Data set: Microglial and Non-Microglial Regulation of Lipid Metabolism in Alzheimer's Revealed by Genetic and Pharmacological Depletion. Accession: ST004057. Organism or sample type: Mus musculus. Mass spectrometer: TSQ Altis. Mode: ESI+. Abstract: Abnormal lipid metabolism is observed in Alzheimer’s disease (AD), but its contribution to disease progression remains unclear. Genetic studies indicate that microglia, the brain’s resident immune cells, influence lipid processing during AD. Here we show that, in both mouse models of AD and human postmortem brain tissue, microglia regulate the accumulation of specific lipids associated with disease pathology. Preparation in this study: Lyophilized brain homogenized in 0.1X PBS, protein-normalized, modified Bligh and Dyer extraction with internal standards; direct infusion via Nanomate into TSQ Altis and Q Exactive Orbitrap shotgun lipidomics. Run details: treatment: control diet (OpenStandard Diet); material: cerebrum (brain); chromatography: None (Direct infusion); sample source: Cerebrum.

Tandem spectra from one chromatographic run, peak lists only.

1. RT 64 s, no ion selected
480.337/232
481.358/69
626.393/999
627.358/346
628.374/94
651.510/83
652.535/49
680.442/159
681.437/126
682.463/64
708.550/210
709.419/77
730.435/58
736.644/72

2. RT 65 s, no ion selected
480.314/467
626.482/999
627.424/491
637.422/132
651.473/237
654.455/101
680.463/300
681.440/140
708.466/322
709.398/157
710.471/105
730.364/96
734.619/98
736.482/143

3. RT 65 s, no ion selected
480.274/375
481.213/58
513.349/64
626.415/999
627.386/354
628.273/63
651.407/162
652.403/76
680.435/198
681.528/72
708.458/235
709.537/119
734.545/58
736.498/60

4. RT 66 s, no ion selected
480.381/373
626.396/999
627.372/303
628.522/49
637.452/63
651.463/138
652.386/53
654.494/95
680.484/154
681.505/99
708.484/205
709.501/100
730.483/100
734.523/46

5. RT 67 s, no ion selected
480.318/355
481.351/63
626.392/999
627.378/314
651.469/109
654.384/73
680.505/220
681.475/190
682.503/145
706.477/75
708.527/276
709.536/115
730.464/118
736.504/126

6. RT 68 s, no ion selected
480.248/412
513.287/78
626.391/999
627.410/424
628.263/116
651.454/153
652.474/94
680.444/245
681.416/104
708.503/243
709.495/126
730.373/160
731.556/78
736.474/84

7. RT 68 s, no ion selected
480.290/508
513.276/125
626.404/999
627.413/364
637.462/108
651.484/185
652.474/110
680.474/306
681.464/116
682.509/151
708.453/275
709.561/158
730.419/189
731.512/99

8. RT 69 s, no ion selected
480.278/341
626.398/999
627.516/380
651.500/90
654.387/80
680.408/204
681.591/55
682.404/109
706.474/56
708.504/247
709.544/83
710.616/76
730.477/103
736.649/74

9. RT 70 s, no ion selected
480.336/212
626.397/999
627.401/310
628.331/86
637.377/52
651.467/91
680.450/256
681.435/72
682.404/88
708.499/140
709.431/87
730.448/83
731.530/45
734.453/45

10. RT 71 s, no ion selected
480.322/218
481.436/48
626.402/999
627.450/336
628.447/56
651.480/136
652.491/65
654.430/52
680.477/191
681.470/87
682.456/94
708.504/179
730.474/79
736.482/68

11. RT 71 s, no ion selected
480.307/301
481.239/48
513.196/44
626.420/999
627.418/340
628.486/65
651.397/116
652.461/48
654.384/57
680.446/156
681.450/65
706.406/46
708.475/197
709.474/102

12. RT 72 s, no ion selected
480.298/412
626.397/999
627.374/362
651.432/128
652.534/105
680.429/395
681.592/79
682.533/92
708.465/231
709.515/151
730.409/119
733.569/77
734.682/86
736.592/112
